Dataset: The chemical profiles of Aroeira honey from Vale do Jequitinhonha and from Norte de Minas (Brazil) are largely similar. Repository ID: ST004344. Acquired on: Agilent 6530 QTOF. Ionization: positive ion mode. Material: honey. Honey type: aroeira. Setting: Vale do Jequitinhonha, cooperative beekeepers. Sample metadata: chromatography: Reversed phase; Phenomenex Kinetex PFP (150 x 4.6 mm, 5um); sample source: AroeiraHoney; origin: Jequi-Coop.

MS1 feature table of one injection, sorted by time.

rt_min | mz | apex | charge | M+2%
10.23 | 420.154 | 2.3e3 | - | -
10.23 | 315.149 | 1.3e3 | - | -
10.23 | 365.111 | 1.1e3 | - | -
10.24 | 127.075 | 1.4e3 | - | -
10.24 | 251.122 | 1.2e3 | - | -
10.24 | 481.256 | 1.2e3 | - | -
10.24 | 273.096 | 1.1e3 | - | -
10.24 | 257.136 | 1.1e3 | - | -
10.24 | 146.061 | 1.7e3 | - | -
10.24 | 348.103 | 1.6e3 | - | -
10.24 | 361.116 | 1.3e3 | - | -
10.24 | 241.100 | 1.3e3 | - | -
10.24 | 533.217 | 1.1e3 | - | -
10.25 | 211.131 | 4.0e3 | - | -
10.25 | 338.092 | 1.9e3 | - | -
10.25 | 323.140 | 1.1e3 | - | -
10.27 | 159.066 | 3.3e3 | - | -
10.27 | 439.183 | 2.3e3 | - | -
10.27 | 335.104 | 1.9e3 | - | -
10.27 | 216.124 | 1.1e3 | - | -
10.27 | 293.127 | 1.0e3 | - | -
10.28 | 189.127 | 3.3e3 | - | -
10.28 | 351.140 | 3.0e3 | - | -
10.28 | 119.086 | 2.7e3 | - | -
10.28 | 165.127 | 2.4e3 | - | -
10.28 | 116.976 | 1.8e3 | - | -
10.28 | 147.116 | 1.5e3 | - | -
10.28 | 197.072 | 1.5e3 | - | -
10.28 | 109.077 | 1.3e3 | - | -
10.28 | 369.144 | 1.2e3 | - | -
10.28 | 375.123 | 1.1e3 | - | -
10.29 | 439.186 | 2.3e3 | - | -
10.29 | 297.096 | 1.8e3 | - | -
10.29 | 109.066 | 1.7e3 | - | -
10.29 | 309.104 | 1.7e3 | - | -
10.29 | 475.205 | 1.5e3 | 1 | -
10.29 | 126.967 | 1.4e3 | - | -
10.29 | 135.116 | 1.2e3 | - | -
10.29 | 167.106 | 1.2e3 | - | -
10.30 | 422.203 | 1.9e3 | - | -
10.30 | 161.132 | 1.8e3 | - | -
10.30 | 113.059 | 1.3e3 | - | -
10.30 | 137.130 | 1.1e3 | - | -
10.30 | 475.210 | 1.7e3 | - | -
10.30 | 416.245 | 1.4e3 | - | -
10.30 | 315.154 | 1.4e3 | - | -
10.30 | 170.996 | 1.3e3 | - | -
10.31 | 185.110 | 1.7e3 | - | -
10.31 | 382.148 | 1.4e3 | - | -
10.31 | 265.020 | 1.2e3 | - | -
10.31 | 209.106 | 1.2e3 | - | -
10.31 | 347.167 | 1.2e3 | - | -
10.32 | 304.190 | 2.4e3 | - | -
10.32 | 227.107 | 2.0e3 | - | -
10.32 | 356.111 | 1.4e3 | - | -
10.32 | 325.121 | 1.2e3 | - | -
10.32 | 288.121 | 1.2e3 | - | -
10.34 | 367.130 | 3.9e3 | - | -
10.35 | 348.130 | 1.9e3 | - | -
10.35 | 305.156 | 1.1e3 | - | -
10.35 | 241.105 | 2.4e3 | - | -
10.35 | 257.068 | 1.6e3 | - | -
10.35 | 361.141 | 1.6e3 | - | -
10.35 | 149.059 | 1.4e3 | - | -
10.35 | 261.122 | 1.3e3 | - | -
10.35 | 223.130 | 1.0e3 | - | -
10.36 | 315.137 | 3.7e3 | - | -
10.36 | 365.113 | 1.3e3 | - | -
10.36 | 105.033 | 1.1e3 | - | -
10.37 | 395.159 | 1.4e3 | - | -
10.37 | 116.930 | 1.1e3 | - | -
10.38 | 137.096 | 2.7e3 | - | -
10.39 | 265.024 | 1.8e3 | - | -
10.39 | 144.081 | 1.5e3 | - | -
10.39 | 279.158 | 1.4e3 | - | -
10.39 | 455.181 | 1.1e3 | - | -
10.40 | 216.980 | 1.1e3 | - | -
10.40 | 120.081 | 3.9e3 | - | -
10.40 | 121.100 | 2.8e3 | - | -
10.40 | 309.096 | 1.6e3 | - | -
10.40 | 249.110 | 1.1e3 | - | -
10.40 | 391.282 | 1.0e3 | - | -
10.41 | 284.222 | 3.9e3 | 1 | -
10.41 | 207.098 | 2.2e3 | - | -
10.41 | 257.134 | 1.7e3 | - | -
10.41 | 131.084 | 1.2e3 | - | -
10.41 | 321.096 | 1.2e3 | - | -
10.42 | 351.170 | 4.5e3 | 1 | -
10.42 | 150.092 | 1.7e3 | - | -
10.42 | 389.180 | 1.6e3 | - | -
10.42 | 503.305 | 1.2e3 | - | -
10.42 | 139.075 | 1.2e3 | - | -
10.42 | 288.117 | 1.1e3 | - | -
10.43 | 219.059 | 1.7e3 | - | -
10.43 | 124.991 | 1.7e3 | - | -
10.43 | 287.112 | 1.7e3 | - | -
10.43 | 520.334 | 1.2e3 | - | -
10.43 | 104.106 | 1.1e3 | - | -
10.44 | 195.033 | 2.8e3 | - | -
10.44 | 371.156 | 2.5e3 | 1 | -
10.44 | 197.072 | 2.2e3 | - | -
10.44 | 387.136 | 2.0e3 | - | -
10.44 | 235.026 | 1.4e3 | - | -
10.44 | 297.242 | 1.2e3 | - | -
10.44 | 225.110 | 1.2e3 | - | -
10.44 | 407.226 | 1.1e3 | - | -
10.45 | 197.068 | 2.3e3 | - | -
10.45 | 141.090 | 2.0e3 | - | -
10.45 | 287.108 | 2.0e3 | - | -
10.45 | 235.023 | 1.4e3 | - | -
10.45 | 317.116 | 1.3e3 | - | -
10.45 | 194.119 | 1.2e3 | - | -
10.45 | 245.082 | 1.2e3 | - | -
10.45 | 421.206 | 1.1e3 | - | -
10.45 | 309.128 | 1.1e3 | - | -
10.46 | 123.116 | 4.6e3 | - | -
10.46 | 323.112 | 2.9e3 | - | -
10.46 | 343.172 | 2.7e3 | - | -
10.46 | 225.148 | 2.1e3 | - | -
10.46 | 263.128 | 2.0e3 | - | -
10.46 | 328.139 | 1.9e3 | - | -
10.46 | 312.165 | 1.8e3 | - | -
10.46 | 373.147 | 1.7e3 | - | -
10.46 | 291.112 | 1.7e3 | - | -
10.46 | 211.005 | 1.6e3 | - | -
10.46 | 147.116 | 1.5e3 | - | -
10.46 | 293.100 | 1.3e3 | - | -
10.46 | 311.138 | 1.1e3 | - | -
10.46 | 121.064 | 3.6e3 | - | -
10.46 | 189.127 | 3.1e3 | - | -
10.46 | 138.088 | 1.8e3 | - | -
10.46 | 333.184 | 1.6e3 | - | -
10.46 | 111.083 | 1.3e3 | - | -
10.47 | 167.060 | 2.6e3 | - | -
10.47 | 229.015 | 1.7e3 | - | -
10.47 | 393.110 | 1.7e3 | - | -
10.47 | 533.220 | 1.3e3 | - | -
10.48 | 335.101 | 2.1e3 | - | -
10.48 | 138.091 | 2.0e3 | - | -
10.48 | 539.264 | 1.2e3 | - | -
10.48 | 261.045 | 1.1e3 | - | -
10.48 | 151.075 | 1.1e3 | - | -
10.49 | 223.093 | 1.1e3 | - | -
10.49 | 539.270 | 1.1e3 | - | -
10.49 | 159.083 | 1.1e3 | - | -
10.50 | 200.059 | 2.5e3 | - | -
10.50 | 303.176 | 1.6e3 | - | -
10.50 | 388.133 | 1.4e3 | - | -
10.51 | 209.154 | 2.3e3 | - | -
10.51 | 374.193 | 1.7e3 | - | -
10.51 | 212.143 | 1.3e3 | - | -
10.51 | 355.130 | 2.5e3 | - | -
10.51 | 249.143 | 1.8e3 | - | -
10.51 | 116.976 | 1.5e3 | - | -
10.51 | 318.158 | 1.1e3 | - | -
10.51 | 289.119 | 1.1e3 | - | -
10.51 | 347.166 | 1.1e3 | - | -
10.51 | 216.120 | 1.1e3 | - | -
10.52 | 197.049 | 3.3e3 | - | -
10.52 | 199.064 | 1.7e3 | - | -
10.52 | 213.020 | 1.1e3 | - | -
10.53 | 409.184 | 1.6e3 | - | -
10.55 | 332.184 | 1.6e3 | - | -
10.55 | 109.074 | 1.5e3 | - | -
10.55 | 289.156 | 1.2e3 | - | -
10.55 | 239.126 | 1.1e3 | - | -
10.56 | 311.102 | 2.4e3 | 1 | -
10.56 | 217.106 | 2.1e3 | - | -
10.56 | 303.178 | 1.7e3 | - | -
10.56 | 111.079 | 1.7e3 | - | -
10.56 | 129.101 | 1.5e3 | - | -
10.56 | 100.934 | 1.4e3 | - | -
10.57 | 347.120 | 2.9e3 | - | -
10.57 | 367.066 | 1.8e3 | - | -
10.57 | 163.112 | 1.6e3 | - | -
10.57 | 296.128 | 1.5e3 | - | -
10.57 | 311.138 | 1.0e3 | - | -
10.57 | 281.093 | 2.3e3 | - | -
10.57 | 139.074 | 2.1e3 | - | -
10.57 | 205.121 | 2.0e3 | - | -
10.57 | 153.091 | 2.0e3 | - | -
10.57 | 177.126 | 1.6e3 | - | -
10.57 | 325.096 | 1.4e3 | - | -
10.57 | 112.953 | 1.4e3 | - | -
10.57 | 309.122 | 1.4e3 | - | -
10.57 | 167.035 | 1.3e3 | - | -
10.57 | 279.093 | 1.2e3 | - | -
10.58 | 371.164 | 2.5e3 | - | -
10.58 | 144.101 | 1.1e3 | - | -
10.58 | 155.069 | 1.0e3 | - | -
10.59 | 241.141 | 1.8e3 | - | -
10.59 | 111.043 | 1.5e3 | - | -
10.59 | 307.115 | 1.4e3 | - | -
10.59 | 515.153 | 1.4e3 | - | -
10.59 | 216.978 | 1.1e3 | - | -
10.59 | 308.090 | 1.1e3 | - | -
10.59 | 382.152 | 1.1e3 | - | -
10.60 | 173.079 | 2.8e3 | - | -
10.61 | 339.133 | 4.1e3 | - | -
10.61 | 189.050 | 2.6e3 | - | -
10.61 | 158.153 | 1.8e3 | - | -
10.61 | 363.121 | 1.6e3 | - | -
10.61 | 133.065 | 1.4e3 | - | -
10.61 | 240.091 | 1.2e3 | - | -
10.62 | 355.103 | 3.9e3 | - | -
10.62 | 251.124 | 3.9e3 | - | -
10.62 | 235.045 | 3.1e3 | - | -
10.62 | 186.044 | 2.1e3 | - | -
10.62 | 460.274 | 1.6e3 | - | -
10.62 | 441.296 | 1.2e3 | - | -
10.62 | 256.968 | 1.2e3 | - | -
10.62 | 109.064 | 4.5e3 | - | -
10.62 | 167.067 | 2.5e3 | - | -
10.62 | 407.056 | 2.0e3 | - | -
10.62 | 210.125 | 1.9e3 | - | -
10.62 | 177.020 | 1.7e3 | - | -
10.62 | 225.015 | 1.6e3 | - | -
10.62 | 240.994 | 1.4e3 | - | -
10.62 | 133.100 | 1.4e3 | - | -
10.62 | 137.964 | 1.3e3 | - | -
10.62 | 207.029 | 1.1e3 | - | -
10.63 | 371.124 | 2.2e3 | - | -
10.63 | 417.085 | 1.6e3 | - | -
10.63 | 150.092 | 1.4e3 | - | -
10.64 | 151.111 | 1.6e3 | - | -
10.65 | 179.142 | 3.1e3 | - | -
10.65 | 401.114 | 2.9e3 | - | -
10.65 | 169.121 | 2.5e3 | - | -
10.65 | 181.122 | 1.6e3 | - | -
10.65 | 517.223 | 1.3e3 | - | -
10.65 | 155.106 | 1.2e3 | - | -
10.65 | 225.147 | 1.2e3 | - | -
10.65 | 213.068 | 1.2e3 | - | -
10.66 | 327.143 | 2.7e3 | - | -
10.66 | 356.176 | 2.6e3 | - | -
10.66 | 112.956 | 1.5e3 | - | -
10.67 | 291.119 | 1.1e3 | - | -
10.67 | 120.080 | 2.4e3 | - | -
10.67 | 167.061 | 1.3e3 | - | -
10.67 | 292.985 | 1.2e3 | - | -
10.67 | 223.063 | 1.0e3 | - | -
10.68 | 455.182 | 3.3e3 | 1 | -
10.68 | 379.100 | 2.1e3 | - | -
10.68 | 324.135 | 1.7e3 | - | -
10.68 | 109.027 | 1.3e3 | - | -
10.68 | 255.084 | 1.3e3 | - | -
10.68 | 136.045 | 1.1e3 | - | -
10.68 | 353.155 | 1.1e3 | - | -
10.68 | 564.359 | 1.1e3 | - | -
10.69 | 383.123 | 3.5e3 | 1 | -
10.69 | 123.080 | 2.1e3 | - | -
10.69 | 263.089 | 1.6e3 | - | -
10.69 | 416.131 | 1.2e3 | - | -
10.69 | 293.142 | 1.1e3 | - | -
10.69 | 103.054 | 1.0e3 | - | -
10.70 | 369.149 | 4.3e3 | 1 | -
10.70 | 151.075 | 3.9e3 | - | -
10.70 | 219.060 | 3.9e3 | - | -
10.70 | 135.079 | 2.2e3 | - | -
10.70 | 119.049 | 2.0e3 | - | -
10.70 | 414.270 | 1.9e3 | - | -
10.70 | 261.125 | 1.6e3 | - | -
10.70 | 453.082 | 1.5e3 | - | -
10.70 | 425.175 | 1.3e3 | - | -
10.71 | 223.004 | 4.8e3 | 1 | -
10.71 | 265.056 | 3.9e3 | - | -
10.71 | 281.034 | 3.8e3 | 1 | -
10.71 | 105.069 | 2.5e3 | - | -
10.71 | 134.069 | 2.4e3 | - | -
10.71 | 161.059 | 2.3e3 | - | -
10.71 | 179.070 | 2.0e3 | - | -
10.71 | 401.173 | 1.8e3 | - | -
10.71 | 297.238 | 1.7e3 | - | -
10.71 | 318.162 | 1.5e3 | - | -
10.71 | 266.060 | 1.3e3 | - | -
10.71 | 211.026 | 1.3e3 | - | -
10.71 | 333.003 | 1.2e3 | - | -
10.71 | 287.112 | 1.2e3 | - | -
10.71 | 415.090 | 1.1e3 | - | -
10.72 | 329.169 | 2.0e3 | - | -
10.73 | 107.048 | 1.7e3 | - | -
10.73 | 317.118 | 1.6e3 | - | -
10.73 | 118.041 | 1.3e3 | - | -
10.73 | 315.134 | 4.7e3 | - | -
10.73 | 284.109 | 2.3e3 | - | -
10.73 | 280.099 | 1.2e3 | - | -
10.74 | 152.983 | 1.2e3 | - | -
10.74 | 122.129 | 1.1e3 | - | -
10.75 | 118.085 | 2.9e3 | - | -
10.75 | 223.094 | 1.7e3 | - | -
10.75 | 189.064 | 1.5e3 | - | -
10.75 | 346.127 | 1.5e3 | - | -
10.75 | 214.017 | 1.3e3 | - | -
10.75 | 583.295 | 1.1e3 | - | -
10.75 | 351.136 | 1.0e3 | - | -
10.76 | 118.064 | 4.8e3 | - | -
10.76 | 158.059 | 3.7e3 | - | -
10.76 | 363.132 | 3.3e3 | - | -
10.76 | 165.054 | 3.0e3 | - | -
10.76 | 176.070 | 2.4e3 | - | -
10.76 | 295.187 | 2.1e3 | - | -
10.76 | 260.022 | 2.0e3 | - | -
10.76 | 531.199 | 1.6e3 | - | -
10.76 | 110.069 | 1.3e3 | - | -
10.76 | 348.084 | 1.1e3 | - | -
10.76 | 245.074 | 1.0e3 | - | -
10.77 | 347.121 | 3.7e3 | - | -
10.77 | 401.117 | 1.6e3 | - | -
10.77 | 198.051 | 1.2e3 | - | -
10.77 | 144.100 | 1.1e3 | - | -
10.78 | 547.198 | 2.6e3 | - | -
10.78 | 244.125 | 1.4e3 | - | -
10.78 | 339.143 | 1.3e3 | - | -
10.78 | 136.111 | 1.2e3 | - | -
10.78 | 372.172 | 1.2e3 | - | -
10.78 | 285.123 | 3.0e3 | - | -
10.79 | 110.008 | 3.1e3 | - | -
10.79 | 333.158 | 2.3e3 | - | -
10.79 | 170.992 | 1.5e3 | - | -
10.79 | 279.158 | 1.4e3 | - | -
10.79 | 167.034 | 1.4e3 | - | -
10.79 | 477.820 | 1.1e3 | - | -
10.79 | 260.088 | 1.1e3 | - | -
10.80 | 170.996 | 1.3e3 | - | -
10.80 | 291.112 | 1.2e3 | - | -
10.80 | 331.171 | 1.1e3 | - | -
10.80 | 159.082 | 1.1e3 | - | -
10.81 | 150.090 | 3.6e3 | - | -
10.81 | 163.111 | 2.7e3 | - | -
10.81 | 135.116 | 2.1e3 | - | -
10.81 | 353.153 | 1.3e3 | - | -
10.81 | 127.072 | 1.3e3 | - | -
10.81 | 409.179 | 1.3e3 | - | -
10.82 | 177.125 | 2.4e3 | - | -
10.82 | 181.122 | 1.9e3 | - | -
10.82 | 187.111 | 1.6e3 | - | -
10.82 | 239.085 | 1.5e3 | - | -
10.82 | 139.074 | 1.4e3 | - | -
10.82 | 308.088 | 1.3e3 | - | -
10.82 | 145.071 | 1.1e3 | - | -
10.82 | 501.181 | 1.1e3 | 1 | -
10.83 | 111.080 | 4.2e3 | - | -
10.83 | 399.146 | 1.6e3 | - | -
10.83 | 261.120 | 1.5e3 | - | -
10.83 | 159.115 | 1.1e3 | - | -
10.83 | 261.044 | 1.1e3 | - | -
10.83 | 124.039 | 1.1e3 | - | -
10.83 | 155.108 | 1.0e3 | - | -
10.84 | 307.087 | 2.9e3 | - | -
10.84 | 401.112 | 2.2e3 | - | -
10.84 | 277.098 | 1.9e3 | - | -
10.84 | 195.138 | 1.5e3 | - | -
10.84 | 273.093 | 1.2e3 | - | -
10.84 | 121.100 | 2.0e3 | - | -
10.84 | 271.114 | 1.6e3 | - | -
10.84 | 217.048 | 1.5e3 | - | -
10.84 | 409.087 | 1.4e3 | - | -
10.84 | 400.214 | 1.3e3 | - | -
10.84 | 111.044 | 1.1e3 | - | -
10.84 | 352.095 | 1.1e3 | - | -
10.84 | 449.790 | 1.1e3 | - | -
10.85 | 381.144 | 3.1e3 | - | -
10.85 | 137.095 | 3.1e3 | - | -
10.85 | 335.102 | 3.0e3 | - | -
10.85 | 341.155 | 1.2e3 | - | -
10.85 | 183.100 | 1.2e3 | - | -
10.85 | 268.065 | 1.1e3 | - | -
10.86 | 121.098 | 1.8e3 | - | -
10.86 | 109.072 | 1.6e3 | - | -
10.86 | 339.135 | 1.2e3 | - | -
10.86 | 331.141 | 1.2e3 | - | -
10.87 | 247.129 | 2.4e3 | - | -
10.87 | 257.130 | 1.2e3 | - | -
10.87 | 383.155 | 1.2e3 | - | -
10.88 | 345.152 | 4.5e3 | 1 | -
10.88 | 365.115 | 3.0e3 | - | -
10.88 | 167.105 | 2.2e3 | - | -
10.88 | 200.056 | 1.3e3 | - | -
10.88 | 229.135 | 1.0e3 | - | -
10.89 | 175.006 | 3.8e3 | - | -
10.89 | 241.105 | 1.6e3 | - | -
10.89 | 325.213 | 1.4e3 | - | -
10.89 | 221.045 | 1.3e3 | - | -
10.89 | 139.110 | 1.3e3 | - | -
10.89 | 372.216 | 1.2e3 | - | -
10.89 | 207.032 | 1.2e3 | - | -
10.89 | 177.091 | 1.1e3 | - | -
10.89 | 427.100 | 3.1e3 | 1 | -
10.89 | 439.185 | 1.8e3 | - | -
10.89 | 245.077 | 1.3e3 | - | -
10.89 | 263.085 | 1.1e3 | - | -
10.90 | 549.214 | 1.6e3 | - | -
10.90 | 363.169 | 1.4e3 | - | -
10.91 | 347.202 | 3.5e3 | 1 | -
10.91 | 253.105 | 2.3e3 | - | -
10.91 | 504.300 | 1.7e3 | - | -
10.91 | 409.092 | 1.6e3 | - | -
10.91 | 382.143 | 1.2e3 | - | -
10.91 | 308.091 | 1.1e3 | - | -
10.92 | 388.212 | 2.9e3 | 1 | -
